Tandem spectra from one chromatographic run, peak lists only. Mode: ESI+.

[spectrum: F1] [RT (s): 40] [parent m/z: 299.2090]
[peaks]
238.1564 0.13
238.1939 0.08
239.1600 0.04
240.1732 0.04
254.1850 0.08
265.1795 0.10
282.1834 0.55
283.1872 0.11
297.1817 0.45
299.2090 1.00

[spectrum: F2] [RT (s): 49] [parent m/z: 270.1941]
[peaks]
225.1708 0.02
236.1419 0.02
237.1450 0.01
252.1848 0.01
253.1674 0.30
254.1700 0.05
268.1525 0.01
270.1938 1.00

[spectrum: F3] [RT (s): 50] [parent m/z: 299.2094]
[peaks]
222.0957 0.06
235.1448 0.09
243.1327 0.11
255.9125 0.11
264.0324 0.06
282.1816 0.26
283.1843 0.07
296.1985 0.08
297.1819 0.26
299.2089 1.00

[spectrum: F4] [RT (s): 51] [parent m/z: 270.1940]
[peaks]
225.1720 0.02
236.1422 0.02
253.1674 0.31
254.1707 0.05
255.1735 0.01
270.1940 1.00

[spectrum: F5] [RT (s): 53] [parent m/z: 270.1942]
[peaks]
225.1727 0.02
236.1412 0.02
253.1676 0.30
254.1704 0.04
270.1941 1.00

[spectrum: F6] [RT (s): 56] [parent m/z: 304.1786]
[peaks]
244.1461 0.04
245.1300 1.00
246.1334 0.16
287.1520 0.09
304.1784 0.26

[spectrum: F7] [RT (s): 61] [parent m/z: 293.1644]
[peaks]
234.1089 1.00
239.0984 0.22
241.1141 0.70
242.1153 0.09
257.1082 0.18
267.0934 0.17
282.1043 0.44
284.1198 0.19
285.1042 0.92
286.1069 0.11

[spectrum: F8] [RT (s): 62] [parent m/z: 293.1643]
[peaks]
234.1089 1.00
239.0985 0.18
241.1137 0.81
257.1089 0.16
267.0935 0.25
282.1041 0.49
283.0881 0.09
284.1193 0.19
285.1040 0.91
286.1077 0.11

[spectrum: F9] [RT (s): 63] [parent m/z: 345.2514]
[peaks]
227.1396 0.14
243.1352 0.21
283.1571 0.08
284.1410 1.00
285.1439 0.17
326.1629 0.15
327.1655 0.04
330.1581 0.03
343.1896 0.56
345.2518 0.30

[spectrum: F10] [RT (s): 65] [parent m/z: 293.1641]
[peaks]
234.1088 1.00
239.0987 0.20
241.1139 0.79
255.0930 0.11
257.1091 0.17
267.0931 0.19
282.1040 0.50
283.0877 0.10
284.1198 0.16
285.1040 0.91

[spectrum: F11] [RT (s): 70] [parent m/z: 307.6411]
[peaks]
246.1333 0.99
251.0490 0.30
253.0645 0.32
267.0437 0.67
269.0601 0.30
270.0674 0.38
281.0603 0.83
297.0548 1.00
299.0699 0.30
305.1824 0.42

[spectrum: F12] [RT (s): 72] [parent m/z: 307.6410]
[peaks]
245.1290 0.26
246.1338 1.00
251.0487 0.30
253.0648 0.28
267.0446 0.53
269.0600 0.33
270.0670 0.27
281.0596 0.78
297.0537 0.82
299.0703 0.28

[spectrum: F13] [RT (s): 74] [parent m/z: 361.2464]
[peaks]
243.1353 1.00
244.1385 0.11
361.2462 0.22

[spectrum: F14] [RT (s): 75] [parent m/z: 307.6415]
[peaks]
246.1320 0.68
253.0654 0.45
267.0435 0.68
270.0668 0.60
279.0437 0.42
281.0597 0.93
287.0692 0.34
297.0552 1.00
299.0720 0.36
305.1833 0.48

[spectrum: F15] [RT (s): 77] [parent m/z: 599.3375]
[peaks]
399.2196 0.02
414.1594 0.01
425.2003 0.01
481.2262 0.02
496.1635 0.01
581.3270 0.01
582.3098 0.01
583.2340 0.02
584.2359 0.01
599.3378 1.00

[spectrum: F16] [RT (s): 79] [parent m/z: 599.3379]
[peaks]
382.1943 0.01
399.2205 0.02
414.1584 0.01
425.2015 0.01
481.2270 0.02
496.1648 0.02
582.3116 0.01
583.2333 0.03
584.2350 0.01
599.3378 1.00

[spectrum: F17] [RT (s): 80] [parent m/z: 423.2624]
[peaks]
266.0998 0.01
278.1016 0.03
295.1273 0.11
318.2182 0.01
323.2455 0.06
324.2487 0.01
334.2128 0.01
362.2088 0.01
407.1805 0.03
423.2624 1.00

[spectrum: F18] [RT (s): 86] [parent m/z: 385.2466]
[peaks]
267.1355 0.06
283.1305 0.67
284.1334 0.07
285.1371 0.01
385.2466 1.00

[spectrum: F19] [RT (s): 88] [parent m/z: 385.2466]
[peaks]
244.1672 0.04
267.1351 0.11
268.1411 0.02
283.1303 0.67
284.1334 0.06
295.9633 0.01
309.1446 0.02
382.2557 0.05
383.2253 0.02
385.2463 1.00

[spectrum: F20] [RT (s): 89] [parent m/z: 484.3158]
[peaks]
249.1612 0.45
250.1650 0.12
266.1882 0.13
267.1721 0.44
268.1742 0.09
284.1979 0.17
348.1934 0.33
366.2040 1.00
367.2060 0.19
484.3149 0.84

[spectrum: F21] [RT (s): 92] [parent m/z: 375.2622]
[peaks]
234.1618 0.09
241.1150 0.10
257.1508 1.00
258.1349 0.18
258.1544 0.13
269.1872 0.13
272.1709 0.08
305.1521 0.08
373.2185 0.10
375.2622 0.21

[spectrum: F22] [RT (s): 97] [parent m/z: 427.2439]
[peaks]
227.1409 0.03
243.1356 0.05
279.1349 0.05
281.1509 1.00
282.1537 0.12
367.2352 0.08
381.2525 0.03
397.2467 0.07
411.2614 0.05
425.2794 0.03

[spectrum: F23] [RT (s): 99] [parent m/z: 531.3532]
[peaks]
227.1408 0.07
243.1352 0.09
289.2250 0.35
303.2408 0.17
305.2203 0.09
345.2516 0.07
361.2462 0.06
427.2570 0.09
529.3738 0.52
531.3532 1.00

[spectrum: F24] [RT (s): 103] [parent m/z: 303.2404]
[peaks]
228.1737 0.06
237.1037 0.04
239.0838 0.07
251.0504 0.05
281.0601 0.06
283.1088 0.28
283.1819 0.23
284.1854 0.04
285.2285 0.07
303.2405 1.00

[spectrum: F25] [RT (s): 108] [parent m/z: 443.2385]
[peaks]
227.1401 0.15
243.1353 0.98
244.1380 0.11
279.1349 0.11
309.1460 0.16
397.2463 0.59
398.2496 0.13
409.2461 0.23
427.2571 1.00
428.2595 0.19

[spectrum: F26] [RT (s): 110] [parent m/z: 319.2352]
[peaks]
227.0376 0.06
228.1190 0.07
244.1661 0.08
253.0595 0.06
263.1381 0.06
270.2170 0.09
283.1177 0.07
287.2203 0.06
316.1601 0.06
319.2339 1.00

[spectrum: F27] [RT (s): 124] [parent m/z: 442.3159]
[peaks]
243.1356 0.03
269.1875 0.06
270.1938 0.06
367.2723 0.19
368.2747 0.03
409.2942 0.55
410.2975 0.10
427.3047 0.21
428.3062 0.02
442.3156 1.00

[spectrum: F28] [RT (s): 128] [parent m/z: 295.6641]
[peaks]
229.1351 0.53
237.0400 0.25
237.1275 1.00
239.1623 0.25
247.1502 0.25
247.1818 0.24
252.1509 0.50
269.1865 0.53
276.1714 0.78
277.1418 0.41

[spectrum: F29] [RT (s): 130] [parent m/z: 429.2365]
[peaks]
229.1197 0.19
243.1343 0.09
269.1884 0.05
283.1308 0.12
367.2722 0.21
368.2756 0.05
409.2946 1.00
410.2967 0.22
411.2992 0.05
427.3050 0.28

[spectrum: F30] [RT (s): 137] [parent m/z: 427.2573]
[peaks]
227.1404 1.00
228.1437 0.11
243.1348 0.19
267.1353 0.61
283.1302 0.43
367.2723 0.18
406.1962 0.13
409.2939 0.70
410.2970 0.11
424.2078 0.10

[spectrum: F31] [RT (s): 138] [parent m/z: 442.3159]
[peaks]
243.1349 0.06
269.1878 0.05
270.1932 0.07
283.1294 0.02
326.2086 0.03
367.2714 0.13
368.2747 0.03
409.2938 0.39
410.2977 0.06
442.3156 1.00

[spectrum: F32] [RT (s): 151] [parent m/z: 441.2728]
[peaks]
241.1564 1.00
242.1582 0.11
243.1350 0.95
257.1510 0.31
267.1357 0.64
268.1394 0.09
283.1302 0.29
367.2722 0.31
423.3097 0.26
424.3129 0.09

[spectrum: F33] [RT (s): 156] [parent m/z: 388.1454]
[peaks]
231.0596 0.04
240.0924 0.07
241.0774 0.26
283.0904 0.04
325.1123 0.18
342.1400 0.08
371.1190 0.06
386.1302 0.25
386.1703 0.05
388.1456 1.00

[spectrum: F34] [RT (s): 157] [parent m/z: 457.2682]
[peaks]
257.1511 1.00
258.1543 0.11
283.1304 0.14
442.1991 0.06

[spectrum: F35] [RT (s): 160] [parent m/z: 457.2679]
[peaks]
243.1354 0.02
257.1511 1.00
258.1539 0.11
283.1301 0.17
284.1341 0.03
328.1672 0.10
442.1996 0.08
455.2673 0.03

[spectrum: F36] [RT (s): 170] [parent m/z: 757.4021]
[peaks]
243.1354 0.54
244.1381 0.07
361.2469 0.05
401.2410 0.07
443.2524 0.94
444.2552 0.21
515.2744 1.00
516.2769 0.25
597.2797 0.05
757.4018 0.11

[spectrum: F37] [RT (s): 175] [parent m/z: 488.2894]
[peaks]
229.1351 0.13
246.1613 0.03
328.1672 1.00
329.1704 0.22
488.2894 0.18

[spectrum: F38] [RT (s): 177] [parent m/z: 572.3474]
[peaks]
245.1297 0.05
279.1718 0.04
294.1833 0.04
342.1823 0.04
376.2250 0.19
377.2280 0.04
473.2782 1.00
474.2816 0.26
475.2831 0.04
572.3473 0.15

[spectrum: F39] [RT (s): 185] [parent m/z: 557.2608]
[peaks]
229.1561 0.03
230.1587 0.04
352.2241 0.08
353.2281 0.12
423.2240 0.06
459.2607 0.04
553.3447 0.18
553.3820 0.04
554.3466 0.06
557.2610 1.00

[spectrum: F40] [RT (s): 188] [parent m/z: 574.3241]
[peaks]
243.1360 0.01
274.1921 0.01
473.2802 0.01
474.3077 0.01
571.3044 0.01
572.1956 0.14
572.3083 0.01
574.3242 1.00

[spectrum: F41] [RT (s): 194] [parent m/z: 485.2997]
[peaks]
267.1354 0.04
283.1303 0.18
284.1331 0.02
285.1823 1.00
286.1853 0.19
287.1882 0.02
303.1720 0.07

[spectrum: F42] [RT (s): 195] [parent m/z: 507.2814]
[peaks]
269.1140 0.02
283.1307 0.04
305.1512 0.46
306.1544 0.06
307.1570 0.01
319.1668 0.11
320.1697 0.01
325.1751 0.01
405.2126 0.02
507.2813 1.00

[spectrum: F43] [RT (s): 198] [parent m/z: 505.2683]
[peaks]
267.1354 0.13
283.1293 0.11
305.1516 1.00
306.1538 0.24
319.1667 0.30
320.1693 0.05
359.1461 0.06
408.0557 0.06
410.0530 0.10
503.2859 0.34

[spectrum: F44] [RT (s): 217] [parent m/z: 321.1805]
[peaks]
100.9815 0.07
228.9843 0.09
229.0368 0.06
240.2478 0.08
244.0705 0.10
276.2424 0.06
277.0956 0.07
304.1024 0.07
319.1996 0.10
321.1799 1.00

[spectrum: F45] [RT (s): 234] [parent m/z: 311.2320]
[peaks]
230.0043 0.03
236.9725 0.04
240.1959 0.03
254.1152 0.04
258.8620 0.03
288.8139 0.02
296.2623 0.03
304.6699 0.02
308.2227 0.05
311.2323 1.00

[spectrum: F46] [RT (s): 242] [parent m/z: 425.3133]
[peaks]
228.0782 0.13
262.1794 0.23
277.0175 0.15
291.2177 0.24
335.1841 0.42
353.1937 1.00
354.1942 0.14
365.1070 0.16
409.3209 0.16
422.2495 0.14

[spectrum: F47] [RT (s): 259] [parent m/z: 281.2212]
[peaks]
240.2311 0.04
266.9327 0.06
278.2067 0.05
279.0959 0.29
281.2207 1.00

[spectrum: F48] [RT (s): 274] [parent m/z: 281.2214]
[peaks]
236.1257 0.01
240.2310 0.02
244.1389 0.01
252.1975 0.01
265.0578 0.01
265.8192 0.01
279.0944 0.23
279.1168 0.01
279.1606 0.01
281.2216 1.00

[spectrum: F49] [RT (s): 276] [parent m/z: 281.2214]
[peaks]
242.2457 0.02
254.2637 0.01
261.1679 0.01
263.2145 0.01
273.0540 0.01
278.0533 0.01
279.0943 0.14
281.2211 1.00

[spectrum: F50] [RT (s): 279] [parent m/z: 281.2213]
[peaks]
263.2162 0.01
279.0949 0.06
279.2050 0.02
281.2209 1.00

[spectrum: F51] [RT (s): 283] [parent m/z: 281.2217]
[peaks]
227.0690 0.03
242.1746 0.02
262.1778 0.03
263.0479 0.02
263.2135 0.04
279.0941 0.11
279.2051 0.45
281.2211 1.00

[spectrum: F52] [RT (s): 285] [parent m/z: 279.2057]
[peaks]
241.2492 0.02
260.2356 0.02
279.2052 1.00

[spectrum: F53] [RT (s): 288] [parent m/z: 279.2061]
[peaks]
234.0527 0.03
260.1673 0.04
263.0399 0.03
279.2054 1.00

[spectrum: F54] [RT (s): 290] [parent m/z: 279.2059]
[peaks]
252.0964 0.03
279.2057 1.00

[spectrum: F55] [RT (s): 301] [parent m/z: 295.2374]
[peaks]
254.2486 0.05
256.2596 0.05
270.9533 0.05
280.8421 0.06
281.8398 0.06
289.8444 0.06
293.2174 0.06
295.2381 1.00

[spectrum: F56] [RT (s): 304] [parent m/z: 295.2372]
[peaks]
237.0659 0.02
237.1445 0.02
256.2686 0.02
266.1077 0.02
277.2305 0.02
295.2374 1.00

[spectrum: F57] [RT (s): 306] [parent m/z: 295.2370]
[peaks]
222.0064 0.04
226.2182 0.05
241.0083 0.06
247.1894 0.06
277.2287 0.09
280.2011 0.05
281.0588 0.05
293.1731 0.05
295.2371 1.00

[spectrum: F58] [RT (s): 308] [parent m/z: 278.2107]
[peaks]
230.1192 0.05
261.0573 0.04
278.2103 1.00

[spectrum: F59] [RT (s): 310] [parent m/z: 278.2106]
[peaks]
256.0146 0.05
260.1018 0.06
278.2106 1.00

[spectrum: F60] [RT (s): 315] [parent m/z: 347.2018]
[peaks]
229.9405 0.05
240.2324 0.05
241.1051 0.04
245.1833 0.06
260.2040 0.12
291.2403 0.05
295.9696 0.05
330.9977 0.05
345.2031 0.07
347.2009 1.00

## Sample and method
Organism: Streptomyces sp. S29
Acquired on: Bruker maXis II
Preparation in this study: Sec-butanol extracts of ISP2 cultures, desferrioxamine-rich fractions, LC-MS on a Bruker maXis II.
Treatment: monoculture (no partner)
Medium: ISP2
Project: Lupine rhizosphere culture collection - Streptomyces sp. S29 coculture dataset
